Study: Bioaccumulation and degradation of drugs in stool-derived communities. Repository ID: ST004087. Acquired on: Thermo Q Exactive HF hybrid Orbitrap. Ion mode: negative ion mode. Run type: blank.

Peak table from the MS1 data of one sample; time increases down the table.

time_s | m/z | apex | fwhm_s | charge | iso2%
136 | 176.997 | 8.2e4 | 16 | - | -
136 | 112.980 | 7.6e4 | 2 | - | -
136 | 333.018 | 3.5e4 | 7 | - | -
137 | 197.963 | 1.3e5 | 7 | - | -
137 | 165.022 | 8.7e4 | 9 | - | -
137 | 175.001 | 4.6e4 | 5 | - | -
137 | 248.960 | 4.6e4 | 4 | - | -
137 | 422.032 | 1.7e5 | 3 | - | -
137 | 344.089 | 6.0e4 | 2 | - | -
137 | 208.973 | 5.5e4 | 5 | - | -
137 | 549.957 | 5.5e4 | 2 | - | -
137 | 371.034 | 3.1e4 | 3 | - | -
137 | 129.936 | 2.8e4 | 4 | - | -
137 | 126.030 | 2.2e4 | 3 | - | -
138 | 344.015 | 2.6e5 | 3 | 1 | 41
138 | 208.934 | 2.3e5 | 4 | - | -
138 | 333.987 | 1.7e5 | 2 | - | -
138 | 232.931 | 1.5e5 | 3 | - | -
138 | 207.107 | 1.4e5 | 2 | - | -
138 | 266.073 | 1.2e5 | 2 | - | -
138 | 517.160 | 1.1e5 | 2 | - | -
138 | 210.931 | 1.0e5 | 4 | - | -
138 | 229.937 | 9.3e4 | 3 | - | -
138 | 335.984 | 9.0e4 | 2 | - | -
138 | 412.003 | 7.5e4 | 2 | - | -
138 | 353.037 | 6.5e4 | 2 | - | -
138 | 159.007 | 5.9e4 | 17 | - | -
138 | 130.992 | 5.5e4 | 5 | - | -
138 | 194.988 | 5.4e4 | 9 | - | -
138 | 273.891 | 5.3e4 | 3 | - | -
138 | 175.981 | 4.3e4 | 5 | - | -
138 | 305.023 | 4.2e4 | 8 | - | -
138 | 239.015 | 3.9e4 | 9 | - | -
138 | 352.049 | 3.9e4 | 2 | - | -
138 | 337.030 | 3.8e4 | 8 | - | -
138 | 165.018 | 3.7e4 | 4 | - | -
138 | 288.947 | 3.3e4 | 3 | - | -
138 | 303.028 | 3.3e4 | 3 | - | -
138 | 219.008 | 3.1e4 | 4 | - | -
138 | 188.941 | 2.9e4 | 3 | - | -
138 | 385.030 | 2.9e4 | 3 | - | -
138 | 343.009 | 2.4e4 | 2 | - | -
138 | 373.010 | 2.3e4 | 4 | - | -
138 | 119.016 | 2.2e4 | 2 | - | -
138 | 108.045 | 2.2e4 | 3 | - | -
138 | 292.075 | 1.5e5 | 2 | - | -
138 | 282.047 | 7.7e4 | 2 | - | -
138 | 226.995 | 5.0e4 | 6 | - | -
138 | 255.026 | 4.1e4 | 17 | - | -
138 | 438.005 | 4.0e4 | 2 | - | -
138 | 286.996 | 3.0e4 | 5 | - | -
138 | 157.025 | 3.0e4 | 3 | - | -
138 | 68.984 | 2.9e4 | 16 | - | -
138 | 155.874 | 2.6e4 | 11 | - | -
138 | 224.999 | 2.5e4 | 4 | - | -
138 | 170.987 | 2.4e4 | 4 | - | -
138 | 143.071 | 2.3e4 | 8 | - | -
138 | 61.996 | 4.7e4 | 9 | - | -
138 | 331.022 | 4.0e4 | 3 | - | -
138 | 319.002 | 3.2e4 | 8 | - | -
138 | 349.013 | 2.3e4 | 4 | - | -
138 | 111.006 | 2.2e4 | 4 | - | -
139 | 188.998 | 3.7e4 | 4 | - | -
139 | 157.011 | 2.6e4 | 5 | - | -
139 | 135.970 | 1.3e5 | 17 | - | -
139 | 139.998 | 4.3e4 | 7 | - | -
139 | 414.768 | 4.0e4 | 5 | - | -
139 | 275.906 | 3.3e4 | 12 | - | -
139 | 207.008 | 2.9e4 | 8 | - | -
139 | 249.019 | 2.8e4 | 3 | - | -
139 | 143.034 | 2.4e4 | 5 | - | -
139 | 332.849 | 2.2e4 | 2 | - | -
139 | 138.987 | 5.1e4 | 13 | - | -
139 | 265.989 | 3.6e4 | 3 | - | -
139 | 146.972 | 3.5e4 | 4 | - | -
139 | 205.009 | 3.2e4 | 4 | - | -
139 | 140.035 | 3.0e4 | 9 | - | -
139 | 339.009 | 2.9e4 | 2 | - | -
139 | 159.878 | 2.8e4 | 4 | - | -
139 | 145.861 | 2.8e4 | 4 | - | -
139 | 140.982 | 2.8e4 | 8 | - | -
139 | 204.993 | 2.5e4 | 6 | - | -
139 | 194.082 | 2.3e4 | 5 | - | -
140 | 220.988 | 7.4e4 | 5 | - | -
140 | 138.859 | 4.4e4 | 13 | - | -
140 | 207.931 | 4.1e4 | 13 | - | -
140 | 162.830 | 3.9e4 | 4 | - | -
140 | 187.908 | 3.7e4 | 7 | - | -
140 | 355.020 | 3.0e4 | 11 | - | -
140 | 264.947 | 2.8e4 | 8 | - | -
140 | 488.807 | 2.5e4 | 3 | - | -
140 | 234.158 | 2.5e4 | 11 | - | -
140 | 155.896 | 2.3e4 | 6 | - | -
140 | 400.792 | 5.5e4 | 4 | - | -
140 | 172.830 | 5.3e4 | 6 | - | -
140 | 289.012 | 3.3e4 | 5 | - | -
140 | 453.861 | 3.2e4 | 2 | - | -
140 | 326.862 | 2.8e4 | 6 | - | -
140 | 173.868 | 2.3e4 | 4 | - | -
141 | 138.906 | 2.0e5 | 9 | - | -
141 | 197.889 | 1.9e5 | 7 | - | -
141 | 239.066 | 7.3e4 | 2 | - | -
141 | 212.916 | 3.0e4 | 9 | - | -
141 | 181.899 | 2.8e4 | 8 | - | -
141 | 236.863 | 2.5e4 | 2 | - | -
141 | 122.893 | 2.3e4 | 5 | - | -
141 | 174.864 | 1.2e5 | 6 | - | -
141 | 249.095 | 8.0e4 | 2 | - | -
141 | 476.737 | 6.2e4 | 4 | - | -
141 | 153.899 | 5.7e4 | 7 | - | -
141 | 322.775 | 4.4e4 | 4 | - | -
141 | 348.818 | 4.1e4 | 6 | - | -
141 | 173.081 | 3.6e4 | 7 | - | -
141 | 189.905 | 2.8e4 | 5 | - | -
142 | 92.919 | 1.7e5 | 8 | - | -
142 | 398.794 | 1.2e5 | 7 | - | -
142 | 366.783 | 8.7e4 | 5 | - | -
142 | 276.018 | 8.0e4 | 7 | - | -
142 | 199.886 | 7.0e4 | 6 | - | -
142 | 320.778 | 6.4e4 | 5 | - | -
142 | 94.916 | 5.2e4 | 11 | - | -
142 | 368.781 | 4.6e4 | 5 | - | -
142 | 388.766 | 4.4e4 | 5 | - | -
142 | 264.851 | 4.2e4 | 11 | - | -
142 | 375.816 | 4.1e4 | 6 | - | -
142 | 328.827 | 4.0e4 | 5 | - | -
142 | 467.787 | 3.5e4 | 4 | - | -
142 | 316.801 | 3.3e4 | 5 | - | -
142 | 115.003 | 2.3e4 | 3 | - | -
142 | 119.024 | 2.3e4 | 3 | - | -
142 | 378.810 | 1.6e5 | 7 | - | -
142 | 385.845 | 1.1e5 | 7 | - | -
142 | 374.817 | 6.0e4 | 6 | - | -
142 | 84.008 | 5.1e4 | 10 | - | -
142 | 163.928 | 4.4e4 | 11 | - | -
142 | 337.861 | 3.8e4 | 7 | - | -
142 | 478.735 | 3.6e4 | 5 | - | -
142 | 328.812 | 3.4e4 | 6 | - | -
142 | 164.035 | 3.2e4 | 8 | - | -
142 | 394.818 | 3.0e4 | 5 | - | -
142 | 308.864 | 2.8e4 | 6 | - | -
142 | 184.007 | 2.8e4 | 4 | - | -
142 | 214.880 | 2.2e5 | 6 | - | -
142 | 103.919 | 5.4e4 | 13 | - | -
142 | 335.862 | 3.7e4 | 6 | - | -
142 | 492.732 | 3.6e4 | 5 | - | -
142 | 267.874 | 3.4e4 | 4 | - | -
142 | 74.024 | 3.0e4 | 7 | - | -
142 | 118.992 | 2.6e4 | 4 | - | -
142 | 379.781 | 2.5e4 | 6 | - | -
142 | 196.921 | 2.3e4 | 4 | - | -
143 | 145.941 | 8.3e4 | 12 | - | -
143 | 262.002 | 3.5e4 | 6 | - | -
143 | 500.766 | 3.0e4 | 3 | - | -
143 | 269.005 | 3.0e4 | 4 | - | -
143 | 171.007 | 2.8e4 | 7 | - | -
143 | 119.053 | 2.4e4 | 8 | - | -
143 | 108.045 | 2.4e4 | 5 | - | -
143 | 385.874 | 2.2e5 | 11 | - | -
143 | 207.918 | 1.6e5 | 11 | - | -
143 | 307.856 | 8.5e4 | 7 | - | -
143 | 262.854 | 8.1e4 | 9 | - | -
143 | 502.761 | 7.2e4 | 6 | - | -
143 | 488.766 | 4.9e4 | 4 | - | -
143 | 417.805 | 4.1e4 | 6 | - | -
143 | 403.831 | 3.3e4 | 6 | - | -
143 | 567.712 | 2.5e4 | 4 | - | -
143 | 178.883 | 2.5e4 | 10 | - | -
143 | 186.077 | 2.4e4 | 8 | - | -
143 | 483.791 | 2.1e4 | 3 | - | -
143 | 387.842 | 1.7e5 | 7 | - | -
143 | 189.931 | 1.5e5 | 14 | - | -
143 | 518.738 | 5.6e4 | 4 | - | -
143 | 240.104 | 4.8e4 | 1 | - | -
143 | 134.914 | 4.7e4 | 9 | - | -
143 | 342.835 | 4.4e4 | 5 | - | -
143 | 309.892 | 3.6e4 | 13 | - | -
143 | 148.942 | 3.3e4 | 8 | - | -
143 | 187.928 | 3.2e4 | 11 | - | -
143 | 353.849 | 2.7e4 | 3 | - | -
143 | 175.981 | 2.6e4 | 2 | - | -
144 | 61.979 | 5.1e4 | 6 | - | -
144 | 454.829 | 3.6e4 | 10 | - | -
144 | 242.900 | 3.4e4 | 8 | - | -
144 | 484.771 | 3.2e4 | 5 | - | -
144 | 339.200 | 2.4e4 | 4 | - | -
144 | 127.014 | 2.4e4 | 4 | - | -
144 | 86.024 | 2.4e4 | 10 | - | -
144 | 118.022 | 2.3e4 | 3 | - | -
144 | 535.740 | 2.2e4 | 3 | - | -
144 | 486.766 | 1.6e5 | 6 | 1 | -
144 | 191.928 | 6.3e4 | 11 | - | -
144 | 586.691 | 3.0e4 | 4 | - | -
144 | 233.970 | 2.9e4 | 10 | - | -
144 | 116.034 | 2.2e5 | 9 | - | -
144 | 384.846 | 2.0e5 | 6 | - | -
144 | 144.943 | 1.8e5 | 10 | - | -
144 | 388.842 | 1.8e5 | 11 | 1 | 32
144 | 87.924 | 1.2e5 | 11 | - | -
144 | 326.830 | 1.1e5 | 7 | - | -
